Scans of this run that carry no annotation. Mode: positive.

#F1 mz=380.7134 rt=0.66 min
mass=101.0704, height=11; mass=102.0553, height=12; mass=129.0655, height=12; mass=136.0610, height=133; mass=145.0960, height=23; mass=147.1114, height=13
mass=148.0627, height=26; mass=162.0766, height=227; mass=163.0801, height=12; mass=173.0915, height=19; mass=188.0555, height=147; mass=192.0505, height=178
mass=206.0658, height=101; mass=216.0504, height=15; mass=234.0613, height=168; mass=252.0717, height=999; mass=253.0751, height=39

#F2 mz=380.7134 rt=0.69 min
mass=136.0608, height=144; mass=145.0966, height=18; mass=148.0600, height=25; mass=162.0764, height=243; mass=173.0905, height=14; mass=188.0558, height=151
mass=192.0509, height=168; mass=206.0666, height=106; mass=216.0502, height=13; mass=234.0610, height=163; mass=252.0721, height=999; mass=253.0736, height=32

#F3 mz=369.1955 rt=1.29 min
mass=91.0541, height=99; mass=119.0459, height=108; mass=129.0991, height=127; mass=130.0848, height=85; mass=136.0749, height=999; mass=137.0776, height=94
mass=147.0432, height=71; mass=147.1097, height=139; mass=148.1142, height=41; mass=157.0608, height=60; mass=185.0550, height=42; mass=199.0674, height=64
mass=201.0871, height=58; mass=216.0945, height=108; mass=227.0698, height=41; mass=233.0929, height=65; mass=244.0934, height=174; mass=261.0825, height=52
mass=263.0643, height=42; mass=269.1264, height=40; mass=315.1338, height=49

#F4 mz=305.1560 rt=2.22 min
mass=84.0808, height=55; mass=110.0696, height=105; mass=136.0753, height=105; mass=176.0792, height=78; mass=267.1035, height=63; mass=305.1564, height=999

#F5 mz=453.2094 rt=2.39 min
mass=70.0663, height=50; mass=120.0800, height=999; mass=121.0821, height=67; mass=129.1006, height=63; mass=130.0852, height=68; mass=140.0691, height=43
mass=158.0916, height=48; mass=169.1312, height=43; mass=175.1174, height=168; mass=177.1010, height=626; mass=178.1033, height=68; mass=205.0949, height=101
mass=234.1437, height=46; mass=244.0955, height=47; mass=255.1437, height=298; mass=256.1455, height=62; mass=272.1719, height=77; mass=288.0759, height=99
mass=326.1797, height=62; mass=331.1939, height=61; mass=343.2055, height=174; mass=359.1165, height=49

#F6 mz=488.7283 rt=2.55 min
mass=70.0655, height=36; mass=86.0962, height=40; mass=120.0802, height=999; mass=121.0844, height=103; mass=129.0639, height=39; mass=140.0794, height=51
mass=158.0918, height=34; mass=175.1170, height=112; mass=177.1019, height=148; mass=191.1163, height=66; mass=205.0969, height=78; mass=244.0950, height=36
mass=255.1447, height=336; mass=256.1490, height=45; mass=272.1722, height=75; mass=276.1333, height=56; mass=288.0825, height=64; mass=326.1802, height=42
mass=343.2068, height=207; mass=344.2130, height=57; mass=359.1205, height=53; mass=458.2390, height=110

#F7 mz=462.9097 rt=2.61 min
mass=86.0939, height=38; mass=120.0793, height=48; mass=129.0998, height=41; mass=131.0000, height=65; mass=136.0759, height=49; mass=147.1135, height=41
mass=149.0102, height=42; mass=171.1139, height=37; mass=187.1042, height=85; mass=205.0173, height=137; mass=215.1381, height=59; mass=223.0290, height=414
mass=225.0276, height=41; mass=241.0366, height=583; mass=243.0510, height=40; mass=244.1626, height=39; mass=259.0481, height=88; mass=297.0638, height=999
mass=298.0723, height=102; mass=315.0745, height=48; mass=341.2214, height=38

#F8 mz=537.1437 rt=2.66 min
mass=120.0815, height=19; mass=205.0155, height=260; mass=206.0202, height=32; mass=223.0266, height=702; mass=224.0301, height=67; mass=225.0314, height=10
mass=241.0373, height=999; mass=242.0411, height=127; mass=245.0274, height=14; mass=259.0478, height=225; mass=260.0506, height=16; mass=371.0799, height=436
mass=372.0838, height=79; mass=373.0861, height=15; mass=389.0879, height=92; mass=390.0912, height=17

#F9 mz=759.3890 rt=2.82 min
mass=86.0964, height=256; mass=131.1172, height=212; mass=187.0707, height=236; mass=225.1230, height=204; mass=242.1486, height=707; mass=244.0923, height=316
mass=315.1299, height=296; mass=316.1139, height=960; mass=357.1762, height=978; mass=358.1805, height=233; mass=411.1862, height=165; mass=427.1476, height=156
mass=428.2133, height=434; mass=429.2004, height=449; mass=444.1723, height=365; mass=529.2611, height=180; mass=557.2568, height=999; mass=558.2582, height=223
mass=642.3477, height=163; mass=670.3425, height=448; mass=671.3465, height=175; mass=759.3890, height=607

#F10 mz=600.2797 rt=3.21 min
mass=86.0969, height=110; mass=110.0708, height=317; mass=129.1008, height=999; mass=130.1039, height=119; mass=136.0743, height=133; mass=150.0563, height=187
mass=157.0959, height=383; mass=185.0555, height=101; mass=230.0766, height=148; mass=233.1279, height=218; mass=261.1236, height=317; mass=263.1420, height=128
mass=264.1437, height=213; mass=272.1237, height=155; mass=292.1396, height=304; mass=341.1441, height=90; mass=374.2050, height=96; mass=493.2124, height=118
mass=521.2133, height=144; mass=523.2552, height=166; mass=524.2573, height=138; mass=552.2539, height=94

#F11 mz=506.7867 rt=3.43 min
mass=70.0662, height=63; mass=86.0964, height=49; mass=101.0689, height=19; mass=120.0799, height=17; mass=132.1001, height=15; mass=136.0747, height=345
mass=137.0786, height=33; mass=141.1013, height=14; mass=169.0992, height=13; mass=180.1008, height=14; mass=183.1487, height=36; mass=226.1184, height=33
mass=229.1537, height=999; mass=230.1562, height=125; mass=231.1617, height=24; mass=249.1590, height=142; mass=250.1617, height=22; mass=277.1530, height=23
mass=297.1552, height=23; mass=392.2164, height=21; mass=396.2209, height=18; mass=504.2815, height=15

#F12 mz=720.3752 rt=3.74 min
mass=136.0740, height=868; mass=137.0784, height=86; mass=147.1105, height=125; mass=199.1072, height=85; mass=213.0861, height=82; mass=244.0892, height=87
mass=249.1585, height=999; mass=250.1624, height=221; mass=277.1552, height=523; mass=278.1583, height=117; mass=300.1559, height=83; mass=310.1759, height=175
mass=341.1451, height=270; mass=378.2006, height=163; mass=442.1943, height=88; mass=531.7722, height=265; mass=532.2753, height=137; mass=582.3003, height=301
mass=582.7970, height=162; mass=583.3027, height=79; mass=609.3286, height=111; mass=640.2930, height=136

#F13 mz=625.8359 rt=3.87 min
mass=187.1442, height=10; mass=331.9531, height=16; mass=351.9596, height=13; mass=393.9678, height=26; mass=413.9778, height=15; mass=415.9747, height=26
mass=455.9858, height=17; mass=456.9847, height=13; mass=457.9880, height=11; mass=475.9936, height=23; mass=476.9982, height=14; mass=477.9909, height=38
mass=478.9949, height=26; mass=540.0070, height=70; mass=541.0089, height=81; mass=542.0130, height=11; mass=558.0170, height=27; mass=559.0240, height=31
mass=622.0292, height=373; mass=623.0329, height=999; mass=624.0341, height=163

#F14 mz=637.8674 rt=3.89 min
mass=86.0950, height=74; mass=136.0739, height=84; mass=175.1204, height=59; mass=199.1809, height=253; mass=201.1217, height=73; mass=227.1748, height=261
mass=326.2410, height=82; mass=337.2595, height=84; mass=518.2211, height=91; mass=520.2723, height=60; mass=522.2441, height=132; mass=524.2438, height=185
mass=536.2358, height=771; mass=537.2396, height=999; mass=538.2370, height=306; mass=539.2284, height=72; mass=540.2303, height=104; mass=541.2348, height=61
mass=542.2510, height=376; mass=543.2513, height=102; mass=554.2490, height=98; mass=555.2518, height=66

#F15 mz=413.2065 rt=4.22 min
mass=95.0855, height=15; mass=123.0793, height=29; mass=123.1168, height=20; mass=126.0204, height=94; mass=139.1097, height=11; mass=151.0745, height=999
mass=152.0771, height=92; mass=177.0915, height=48; mass=187.1079, height=12; mass=191.1047, height=129; mass=192.1105, height=10; mass=203.1038, height=10
mass=205.1214, height=33; mass=264.1252, height=32; mass=270.1109, height=14; mass=271.1680, height=35; mass=276.1245, height=18; mass=288.1216, height=213
mass=289.1245, height=40; mass=289.1756, height=12

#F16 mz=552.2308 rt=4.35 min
mass=534.2194, height=66; mass=536.2355, height=28; mass=549.3403, height=38; mass=549.3806, height=55; mass=550.3448, height=23; mass=552.2309, height=999

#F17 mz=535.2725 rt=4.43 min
mass=126.0217, height=171; mass=148.0025, height=713; mass=199.1473, height=87; mass=208.0639, height=101; mass=227.1412, height=94; mass=249.1841, height=74
mass=319.2394, height=149; mass=337.2522, height=410; mass=395.2552, height=196; mass=410.2894, height=262; mass=411.2948, height=80; mass=413.2674, height=257
mass=414.2687, height=80; mass=462.2671, height=999; mass=463.2731, height=265; mass=464.2685, height=80; mass=484.2463, height=385; mass=485.2506, height=103
mass=500.2184, height=89; mass=502.2583, height=264; mass=518.2234, height=83; mass=520.2664, height=134

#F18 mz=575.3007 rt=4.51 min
mass=120.0764, height=56; mass=231.0962, height=93; mass=235.1077, height=180; mass=263.0927, height=55; mass=273.1361, height=55; mass=301.1332, height=99
mass=520.2395, height=201; mass=537.2335, height=53; mass=538.2519, height=350; mass=539.2532, height=69; mass=554.2462, height=95; mass=556.2644, height=999
mass=557.2621, height=107

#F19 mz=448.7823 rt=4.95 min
mass=121.1016, height=35; mass=133.0625, height=81; mass=135.1158, height=40; mass=145.0980, height=35; mass=147.1148, height=45; mass=159.1148, height=68
mass=161.1302, height=42; mass=173.1355, height=32; mass=195.1377, height=64; mass=224.1227, height=34; mass=337.2505, height=31; mass=355.2624, height=188
mass=356.2649, height=31; mass=373.2708, height=64; mass=411.2164, height=62; mass=429.2298, height=286; mass=430.2330, height=73; mass=437.2757, height=42
mass=437.7837, height=33; mass=446.2774, height=95; mass=446.7781, height=75; mass=447.2418, height=999

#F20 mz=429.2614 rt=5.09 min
mass=355.2640, height=54; mass=429.2617, height=999

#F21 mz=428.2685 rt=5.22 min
mass=133.1017, height=29; mass=145.0990, height=58; mass=147.1158, height=60; mass=159.1159, height=42; mass=185.1318, height=30; mass=199.1479, height=65
mass=213.1633, height=82; mass=227.1798, height=46; mass=245.1533, height=52; mass=247.1691, height=36; mass=254.2036, height=49; mass=259.1686, height=33
mass=261.1830, height=29; mass=273.1844, height=36; mass=337.2531, height=38; mass=355.2626, height=999; mass=356.2666, height=221; mass=357.2710, height=36
mass=373.2726, height=54; mass=393.2117, height=55; mass=411.2202, height=186; mass=412.2226, height=45

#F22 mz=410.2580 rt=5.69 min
mass=95.0857, height=296; mass=145.1007, height=476; mass=149.0978, height=278; mass=199.1451, height=322; mass=309.2579, height=999; mass=310.2626, height=304
mass=337.2544, height=509; mass=355.2617, height=344; mass=356.2679, height=285

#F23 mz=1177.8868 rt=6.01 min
mass=339.2679, height=51; mass=340.2715, height=13; mass=357.2787, height=999; mass=358.2820, height=261; mass=359.2850, height=32; mass=375.2894, height=174
mass=376.2928, height=45; mass=393.3001, height=17; mass=767.5831, height=28; mass=768.5870, height=13; mass=785.5936, height=142; mass=786.5974, height=74
mass=787.6004, height=19

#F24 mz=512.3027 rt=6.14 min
mass=123.0818, height=35; mass=126.0222, height=262; mass=151.0741, height=999; mass=152.0775, height=132; mass=175.1101, height=49; mass=177.0867, height=45
mass=191.1059, height=84; mass=192.1081, height=51; mass=205.1190, height=34; mass=387.2930, height=40; mass=509.2975, height=41

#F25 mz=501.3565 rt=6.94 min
mass=123.0541, height=18; mass=397.2386, height=60; mass=398.2502, height=19; mass=415.2500, height=214; mass=416.2576, height=49; mass=433.1991, height=17
mass=433.2617, height=416; mass=434.2663, height=118; mass=435.2746, height=24; mass=451.2722, height=954; mass=452.2095, height=21; mass=452.2752, height=224
mass=453.2804, height=35; mass=454.2769, height=18; mass=470.2827, height=16; mass=498.3618, height=17; mass=499.2329, height=17; mass=499.3401, height=999
mass=501.3543, height=613

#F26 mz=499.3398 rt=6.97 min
mass=415.2516, height=46; mass=429.2978, height=37; mass=433.2609, height=77; mass=451.2747, height=186; mass=481.3303, height=36; mass=497.3389, height=67
mass=499.3384, height=999

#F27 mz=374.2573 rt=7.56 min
mass=81.0694, height=92; mass=93.0695, height=46; mass=95.0869, height=93; mass=109.0994, height=81; mass=112.0259, height=128; mass=130.9998, height=390
mass=149.0100, height=308; mass=167.0222, height=138; mass=197.1178, height=53; mass=206.1224, height=65; mass=223.0493, height=133; mass=243.1439, height=43
mass=263.2350, height=104; mass=319.1919, height=159; mass=337.2050, height=999; mass=338.2050, height=181; mass=355.2152, height=111

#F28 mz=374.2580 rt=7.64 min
mass=95.0858, height=50; mass=105.0693, height=25; mass=107.0874, height=32; mass=109.1009, height=55; mass=112.0281, height=46; mass=121.0994, height=34
mass=123.1159, height=34; mass=131.0001, height=307; mass=133.1000, height=25; mass=149.0113, height=320; mass=150.0157, height=39; mass=167.0217, height=162
mass=197.1192, height=90; mass=206.1244, height=95; mass=223.0512, height=28; mass=263.2349, height=88; mass=319.1947, height=296; mass=320.1968, height=45
mass=337.2040, height=999; mass=338.2071, height=183; mass=355.2151, height=121; mass=356.2169, height=34

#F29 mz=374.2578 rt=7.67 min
mass=81.0699, height=73; mass=95.0875, height=69; mass=107.0846, height=43; mass=109.1015, height=46; mass=121.0984, height=42; mass=131.0012, height=221
mass=133.1019, height=51; mass=149.0111, height=377; mass=167.0231, height=135; mass=175.1480, height=71; mass=197.1196, height=142; mass=263.2375, height=71
mass=319.1952, height=236; mass=337.2048, height=999; mass=338.2073, height=179; mass=355.2174, height=127

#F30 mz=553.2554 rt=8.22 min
mass=419.1850, height=54; mass=550.6284, height=224; mass=551.3577, height=61; mass=551.6301, height=112; mass=553.2549, height=999

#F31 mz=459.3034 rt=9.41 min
mass=147.1175, height=117; mass=235.0507, height=777; mass=236.0541, height=133; mass=291.1147, height=999; mass=292.1165, height=245; mass=293.1169, height=54
mass=347.1767, height=736; mass=348.1779, height=193; mass=403.2414, height=126; mass=404.2385, height=56

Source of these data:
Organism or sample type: Mus musculus
MS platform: impact
Preparation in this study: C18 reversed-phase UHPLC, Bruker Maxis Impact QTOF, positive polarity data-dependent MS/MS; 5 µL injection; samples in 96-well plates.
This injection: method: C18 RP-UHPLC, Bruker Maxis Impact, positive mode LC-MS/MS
